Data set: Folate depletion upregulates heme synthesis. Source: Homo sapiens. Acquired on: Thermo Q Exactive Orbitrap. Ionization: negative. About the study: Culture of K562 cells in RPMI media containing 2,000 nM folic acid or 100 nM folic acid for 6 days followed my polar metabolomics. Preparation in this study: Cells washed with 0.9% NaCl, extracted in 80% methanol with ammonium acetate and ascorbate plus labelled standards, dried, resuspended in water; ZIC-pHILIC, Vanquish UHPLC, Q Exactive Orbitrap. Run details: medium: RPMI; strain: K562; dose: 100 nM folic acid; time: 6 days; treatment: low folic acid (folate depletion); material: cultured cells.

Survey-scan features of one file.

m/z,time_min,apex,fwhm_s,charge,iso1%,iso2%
274.981,10.82,1.3e5,13,-,-,-
370.042,10.82,1.2e5,13,-,-,-
280.978,10.82,1.2e5,20,-,-,-
425.073,10.82,1.2e5,9,-,-,-
154.999,10.82,1.2e5,11,-,-,-
319.031,10.82,1.1e5,12,-,-,-
198.918,10.82,1.1e5,15,-,-,-
213.051,10.82,1.1e5,9,-,-,-
376.029,10.82,1.0e5,12,-,-,-
494.095,10.82,9.6e4,6,-,-,-
312.036,10.82,9.2e4,10,-,-,-
350.009,10.82,8.4e4,6,-,-,-
139.015,10.82,8.3e4,11,-,-,-
381.085,10.82,7.9e4,6,-,-,-
348.057,10.82,7.5e4,11,-,-,-
299.015,10.84,3.8e5,11,-,-,-
313.020,10.84,3.7e5,11,1,11,-
290.051,10.84,2.7e5,12,1,14,-
293.068,10.84,2.4e5,9,-,-,-
245.030,10.84,2.1e5,12,-,-,-
272.041,10.84,1.7e5,12,-,-,-
288.036,10.84,1.5e5,14,-,-,-
397.062,10.84,1.4e5,8,-,-,-
496.057,10.84,1.4e5,10,-,-,-
424.090,10.84,1.2e5,8,-,-,-
234.062,10.84,1.1e5,9,-,-,-
387.010,10.84,8.9e4,9,-,-,-
306.046,10.85,7.6e5,12,-,-,-
291.035,10.85,7.5e5,10,1,13,-
201.038,10.85,6.7e5,13,-,-,-
125.024,10.85,6.1e5,15,-,-,-
235.013,10.85,5.4e5,12,-,-,-
367.105,10.85,5.4e5,6,1,19,-
282.025,10.85,5.2e5,10,-,-,-
285.019,10.85,3.8e5,8,1,16,-
174.947,10.85,3.7e5,15,-,-,-
210.041,10.85,3.7e5,13,-,-,-
394.080,10.85,3.7e5,6,-,-,-
312.463,10.85,3.4e5,9,2,25,-
230.030,10.85,3.2e5,9,-,-,-
87.009,10.85,3.1e5,15,-,-,-
154.014,10.85,3.0e5,13,-,-,-
254.913,10.85,2.9e5,6,-,-,-
509.095,10.85,2.9e5,8,1,21,-
349.041,10.85,2.8e5,12,-,-,-
278.051,10.85,2.7e5,9,-,-,-
159.030,10.85,2.5e5,13,-,-,-
236.902,10.85,2.4e5,5,-,-,-
432.096,10.85,2.4e5,5,-,-,-
105.023,10.85,1.9e5,11,-,-,-
358.042,10.85,1.9e5,11,-,-,-
229.035,10.85,1.8e5,12,-,-,-
386.073,10.85,1.7e5,13,-,-,-
268.018,10.85,1.7e5,12,-,-,-
351.075,10.85,1.5e5,8,-,-,-
275.041,10.85,1.5e5,9,-,-,-
416.024,10.85,1.4e5,6,-,-,-
323.079,10.85,1.4e5,9,-,-,-
274.057,10.85,1.4e5,13,-,-,-
504.043,10.85,1.4e5,11,1,13,56
366.109,10.85,1.3e5,6,-,-,-
162.041,10.85,1.2e5,11,-,-,-
393.083,10.85,1.2e5,6,-,-,-
72.993,10.85,1.2e5,22,-,-,-
524.106,10.85,1.1e5,6,-,-,-
113.024,10.85,1.1e5,13,-,-,-
256.046,10.85,1.1e5,6,-,-,-
369.057,10.85,1.1e5,8,-,-,-
273.073,10.85,1.1e5,7,-,-,-
143.035,10.85,1.1e5,11,-,-,-
303.036,10.85,1.1e5,10,-,-,-
205.052,10.85,1.0e5,11,-,-,-
262.056,10.85,9.9e4,11,-,-,-
360.944,10.85,9.7e4,14,-,-,-
314.052,10.85,9.7e4,10,-,-,-
379.069,10.85,9.6e4,6,-,-,-
156.030,10.85,9.0e4,9,-,-,-
257.041,10.85,9.0e4,11,-,-,-
276.035,10.85,8.9e4,9,-,-,-
361.089,10.85,8.8e4,9,-,-,-
292.923,10.85,8.7e4,8,-,-,-
145.062,10.85,8.5e4,15,-,-,-
241.059,10.85,8.2e4,14,-,-,-
284.041,10.85,7.8e4,15,-,-,-
283.057,10.85,7.7e4,10,-,-,-
332.062,10.85,7.6e4,11,-,-,-
360.058,10.87,1.6e5,11,-,-,-
226.036,10.87,1.4e5,12,-,-,-
264.072,10.87,9.2e4,13,-,-,-
353.036,10.89,6.6e5,10,1,13,18
146.009,10.89,5.5e5,11,-,-,-
318.047,10.89,4.2e5,18,-,-,-
353.507,10.89,4.0e5,8,2,42,-
247.046,10.89,3.8e5,7,-,-,-
141.019,10.89,3.6e5,15,-,-,-
117.019,10.89,3.3e5,32,-,-,-
261.025,10.89,3.2e5,17,-,-,-
383.026,10.89,3.2e5,11,-,-,-
191.020,10.89,3.1e5,22,-,-,-
179.049,10.89,2.7e5,9,-,-,-
